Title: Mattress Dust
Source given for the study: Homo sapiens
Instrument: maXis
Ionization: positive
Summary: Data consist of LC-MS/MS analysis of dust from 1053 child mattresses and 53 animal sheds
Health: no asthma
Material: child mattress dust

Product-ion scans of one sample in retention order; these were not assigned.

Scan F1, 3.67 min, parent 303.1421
(188.0741 9) / (231.1188 8)
(245.1344 19) / (246.1365 5)
(288.1599 7) / (303.1417 100)

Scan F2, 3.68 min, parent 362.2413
(146.1184 8) / (362.2429 100)

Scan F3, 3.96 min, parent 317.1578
(187.0922 4) / (195.0325 5)
(199.1312 8) / (213.0484 6)
(245.1354 16) / (247.0185 3)
(259.1522 16) / (260.1541 3)
(317.1573 100)

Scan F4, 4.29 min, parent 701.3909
(701.3901 100)

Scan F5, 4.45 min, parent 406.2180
(404.2271 100)

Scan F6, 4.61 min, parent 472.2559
(133.0848 13) / (166.0892 8)
(221.1379 7) / (469.2491 8)
(469.7570 5) / (472.2568 100)

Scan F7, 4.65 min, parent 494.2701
(144.0776 5) / (177.1125 7)
(349.1852 7) / (491.2533 9)
(494.2700 100)

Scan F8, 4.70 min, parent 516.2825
(133.0865 9) / (177.1138 7)
(513.2741 6) / (513.7764 6)
(514.2779 4) / (516.2835 100)

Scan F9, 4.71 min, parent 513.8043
(133.0847 100) / (144.0774 47)
(166.0933 60) / (177.1109 96)

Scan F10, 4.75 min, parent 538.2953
(144.0735 9) / (166.0906 6)
(177.1117 5) / (451.4850 5)
(538.2949 100)

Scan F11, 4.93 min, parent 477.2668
(405.2456 7) / (419.2617 14)
(420.2608 8) / (421.2699 4)
(477.2672 100)

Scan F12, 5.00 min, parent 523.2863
(155.0642 5) / (177.1155 4)
(215.0903 5) / (449.2735 10)
(463.2871 12) / (521.2921 100)
(523.2923 15)
